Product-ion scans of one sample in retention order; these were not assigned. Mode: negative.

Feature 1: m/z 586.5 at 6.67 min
126.9 100
118.9 24
232.9 22
160.9 16
162.9 12
184.9 12

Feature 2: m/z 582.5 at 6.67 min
126.9 100
160.9 38
218.8 20
371.1 16

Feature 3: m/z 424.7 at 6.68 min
126.9 100
345.7 45

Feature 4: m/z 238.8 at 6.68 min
238.8 100

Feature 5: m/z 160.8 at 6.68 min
160.8 100

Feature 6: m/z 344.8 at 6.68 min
123.0 100
153.1 100

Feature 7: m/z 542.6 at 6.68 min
126.9 100
240.8 23

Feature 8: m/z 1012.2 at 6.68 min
238.8 100
240.8 94
586.5 94
588.5 62
584.5 52
160.8 46
236.8 23
242.7 23
346.8 21
344.8 21

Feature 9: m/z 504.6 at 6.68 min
126.9 100
160.8 32
238.8 24

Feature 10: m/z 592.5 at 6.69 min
126.9 100
182.8 18

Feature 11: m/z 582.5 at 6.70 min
126.9 100
421.0 22

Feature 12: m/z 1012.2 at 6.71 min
238.8 100
240.8 94
586.5 89
584.5 54
588.5 52
160.8 50
158.8 22
162.8 22
344.8 21
236.8 20

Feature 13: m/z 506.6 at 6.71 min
126.9 100
301.2 54
238.8 34

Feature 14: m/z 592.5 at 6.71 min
126.9 100
430.7 12
184.8 10
182.8 10

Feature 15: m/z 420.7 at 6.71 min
126.9 100
160.8 11
286.7 6
288.7 5

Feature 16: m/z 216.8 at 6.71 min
172.8 100

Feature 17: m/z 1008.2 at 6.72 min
238.8 100
584.5 75
586.5 65
236.8 49
582.5 45
160.8 39
240.8 34
158.8 32
344.8 23
342.8 15

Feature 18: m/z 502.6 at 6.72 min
126.9 100

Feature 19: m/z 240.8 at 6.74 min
240.8 100
148.9 44

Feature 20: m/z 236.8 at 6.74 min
236.8 100

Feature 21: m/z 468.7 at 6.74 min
126.9 100
119.1 25
407.3 15
227.9 14

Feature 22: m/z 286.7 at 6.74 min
241.2 100

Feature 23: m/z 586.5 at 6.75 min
126.9 100
525.7 15

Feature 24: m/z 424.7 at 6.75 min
126.9 100

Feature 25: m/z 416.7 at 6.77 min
126.9 100
286.7 14
206.8 9
284.7 7
160.8 7

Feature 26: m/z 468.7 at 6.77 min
126.9 100
334.7 8

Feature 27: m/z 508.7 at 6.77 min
126.9 100
228.9 83
256.9 32
306.8 28
150.9 22
161.1 21
334.8 20

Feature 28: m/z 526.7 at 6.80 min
126.9 100

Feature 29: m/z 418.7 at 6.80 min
126.9 100
286.7 10
160.8 8
340.8 5
158.8 4
121.5 3

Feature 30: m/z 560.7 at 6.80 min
126.9 100
464.7 9
230.9 9
464.7 9

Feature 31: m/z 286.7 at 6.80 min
287.2 100

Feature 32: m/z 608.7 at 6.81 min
126.9 100
149.0 13
228.8 10

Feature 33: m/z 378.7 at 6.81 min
126.9 100

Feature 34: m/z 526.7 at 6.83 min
126.9 100
172.8 11

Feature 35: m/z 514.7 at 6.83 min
126.9 100
280.8 27
354.8 23
160.8 18
292.8 14
265.8 14
228.9 14
243.9 13
420.7 13

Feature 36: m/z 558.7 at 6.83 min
126.9 100
343.8 10
336.8 10
280.8 9
350.9 9
238.9 9
466.7 9

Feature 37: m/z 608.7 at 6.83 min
126.9 100

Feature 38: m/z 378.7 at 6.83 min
126.9 100

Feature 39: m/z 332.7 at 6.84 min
126.9 100

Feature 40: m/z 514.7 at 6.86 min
126.9 100
270.9 26
230.9 14
406.8 14

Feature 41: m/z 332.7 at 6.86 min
126.9 100

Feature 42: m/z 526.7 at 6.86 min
126.9 100
366.9 15

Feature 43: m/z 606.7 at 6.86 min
126.9 100
304.9 15

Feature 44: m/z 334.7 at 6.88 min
126.9 100

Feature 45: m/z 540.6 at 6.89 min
126.9 100
283.8 27

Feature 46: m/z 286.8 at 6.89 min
287.2 100
126.9 58
211.2 48

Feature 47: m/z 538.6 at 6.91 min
126.9 100

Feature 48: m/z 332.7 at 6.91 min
126.9 100

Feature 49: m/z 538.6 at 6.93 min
126.9 100

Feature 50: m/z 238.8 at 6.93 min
238.8 100

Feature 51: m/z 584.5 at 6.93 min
126.9 100

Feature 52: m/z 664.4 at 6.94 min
126.9 100
240.8 9

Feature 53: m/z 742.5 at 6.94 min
126.9 100
469.8 12
377.9 9

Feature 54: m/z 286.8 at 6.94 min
241.2 100
189.2 74
287.2 74
212.2 62
127.0 55

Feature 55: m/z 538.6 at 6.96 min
126.9 100
252.7 26
121.0 17
170.8 16

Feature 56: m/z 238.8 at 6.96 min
238.8 100

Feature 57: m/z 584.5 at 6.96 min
126.9 100
419.9 22

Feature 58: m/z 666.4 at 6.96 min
126.9 100
240.8 13
238.8 12
182.8 9
586.6 9

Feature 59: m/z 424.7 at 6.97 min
126.9 100
343.8 87
345.7 74
424.7 52

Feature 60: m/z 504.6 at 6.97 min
344.7 100
423.7 87
342.7 36
425.7 31
126.9 25
345.7 16
421.7 14
427.7 14

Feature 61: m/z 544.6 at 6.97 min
126.9 100

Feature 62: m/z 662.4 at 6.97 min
126.9 100
238.8 17
160.9 16
236.8 13

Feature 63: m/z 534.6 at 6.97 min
126.9 100

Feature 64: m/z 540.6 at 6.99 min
126.9 100

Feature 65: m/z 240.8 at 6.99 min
240.8 100

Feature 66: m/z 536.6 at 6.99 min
126.9 100
252.9 26
162.8 25

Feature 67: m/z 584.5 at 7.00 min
126.9 100

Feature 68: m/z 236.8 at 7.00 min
236.8 100

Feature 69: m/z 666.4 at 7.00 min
126.9 100
424.7 11
238.8 9
182.8 9
422.7 8

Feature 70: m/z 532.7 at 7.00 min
126.9 100
136.0 13

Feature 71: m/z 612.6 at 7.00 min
126.9 100
250.8 87
300.8 71
252.8 66
283.8 40
285.8 35
540.6 35
298.8 27
302.8 26
378.7 24

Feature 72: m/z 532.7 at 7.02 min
126.9 100
248.7 13

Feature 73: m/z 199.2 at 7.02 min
199.2 100

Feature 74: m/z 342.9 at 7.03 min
126.9 100
172.8 81

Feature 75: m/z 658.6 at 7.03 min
126.9 100
286.7 28
288.7 11
284.7 10
250.8 8

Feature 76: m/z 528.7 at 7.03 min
126.9 100
172.9 20
200.8 19
116.9 17

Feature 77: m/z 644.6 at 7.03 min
126.9 100
214.8 11
240.8 9

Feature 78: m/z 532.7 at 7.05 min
126.9 100
320.1 20

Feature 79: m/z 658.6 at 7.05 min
126.9 100
286.7 28
288.7 15
284.7 14
218.9 6

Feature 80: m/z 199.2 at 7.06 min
199.2 100
120.9 92

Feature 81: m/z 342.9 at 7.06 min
126.9 100

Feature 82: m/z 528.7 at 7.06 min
126.9 100
286.2 22

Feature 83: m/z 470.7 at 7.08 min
126.9 100
470.7 80
470.3 9

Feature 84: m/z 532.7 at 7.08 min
126.9 100
181.1 29

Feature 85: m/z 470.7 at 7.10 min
470.7 100
126.9 75
184.8 10

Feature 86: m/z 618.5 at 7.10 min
126.9 100
300.8 13
138.9 13
302.8 13
573.2 10

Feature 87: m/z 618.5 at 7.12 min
126.9 100
252.8 27
190.9 15
254.8 13

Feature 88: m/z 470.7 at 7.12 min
470.7 100
126.9 84
116.9 11

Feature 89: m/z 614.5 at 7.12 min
126.9 100
380.7 22
250.8 21
240.8 16

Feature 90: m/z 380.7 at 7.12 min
126.9 100

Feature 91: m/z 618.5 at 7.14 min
126.9 100
192.9 54
252.8 38
250.7 26

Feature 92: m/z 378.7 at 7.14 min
126.9 100
270.1 57

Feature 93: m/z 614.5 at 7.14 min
126.9 100
174.8 28
285.8 27
380.7 23
250.8 20
252.7 19
300.8 19

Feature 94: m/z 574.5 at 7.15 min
126.9 100

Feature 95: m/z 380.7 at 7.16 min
158.1 100
126.9 91
245.2 83
288.2 71
289.2 63
197.1 52

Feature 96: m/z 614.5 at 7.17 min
126.9 100
190.9 23
300.8 22
285.8 20
172.8 13
240.8 13

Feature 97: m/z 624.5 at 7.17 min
126.9 100

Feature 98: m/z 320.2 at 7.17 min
118.1 100

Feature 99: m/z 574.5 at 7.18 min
126.9 100
390.9 20
252.0 19

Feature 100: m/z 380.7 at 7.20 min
288.2 100
126.9 83
245.2 37

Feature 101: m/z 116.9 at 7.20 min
116.9 100

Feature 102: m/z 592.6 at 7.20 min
126.9 100
250.8 53
350.9 24
350.8 23
430.7 18

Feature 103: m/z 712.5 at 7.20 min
126.9 100
190.9 44
116.9 13
192.9 12
286.8 11
252.8 9

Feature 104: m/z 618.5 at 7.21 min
126.9 100
192.9 22
252.8 16
190.9 14

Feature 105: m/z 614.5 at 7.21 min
126.9 100
190.9 22
268.8 13

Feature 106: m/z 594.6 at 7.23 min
126.9 100
252.8 60
432.8 27
252.8 21
372.8 21
312.9 18
269.9 18

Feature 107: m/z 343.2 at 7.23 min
343.2 100

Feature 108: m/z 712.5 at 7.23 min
126.9 100
192.9 25
214.8 19
296.8 12
182.8 11
254.8 8
430.8 8
390.1 8
250.8 7

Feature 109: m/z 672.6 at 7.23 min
126.9 100
172.9 22
170.9 12
172.8 10
384.8 9
190.9 9
414.7 9

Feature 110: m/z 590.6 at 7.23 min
126.9 100
324.8 19
370.8 19
272.8 19
431.8 16
136.6 15
430.7 15

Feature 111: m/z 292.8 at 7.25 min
236.1 100
221.1 74
221.2 61

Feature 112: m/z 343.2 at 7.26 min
343.2 100
126.9 12

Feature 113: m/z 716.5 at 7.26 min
126.9 100
216.8 29
214.8 12
218.8 10
432.8 6
605.5 5
116.9 5
192.9 5
172.8 5
350.8 4

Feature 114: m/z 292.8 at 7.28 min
220.1 100
221.2 90

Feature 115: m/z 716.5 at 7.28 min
126.9 100
216.8 36
172.8 13
192.9 10
170.8 9
218.8 9
296.8 9
716.5 7
458.8 7
233.0 6

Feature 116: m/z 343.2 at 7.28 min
343.2 100
343.2 15

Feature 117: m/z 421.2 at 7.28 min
126.9 100

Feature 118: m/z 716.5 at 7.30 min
126.9 100
216.8 47
172.8 16
214.8 14
218.8 13
184.9 10
352.8 10
174.8 9
348.8 8
144.3 8

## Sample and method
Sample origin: Asparagopsis taxiformis
Acquired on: Bruker timsTOF
Preparation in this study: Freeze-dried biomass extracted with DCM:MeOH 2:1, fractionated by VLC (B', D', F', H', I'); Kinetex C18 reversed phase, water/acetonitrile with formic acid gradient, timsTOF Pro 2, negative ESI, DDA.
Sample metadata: material: gametophyte thalli; sampling year: 2022; time: Fall; site: Shikmona
Data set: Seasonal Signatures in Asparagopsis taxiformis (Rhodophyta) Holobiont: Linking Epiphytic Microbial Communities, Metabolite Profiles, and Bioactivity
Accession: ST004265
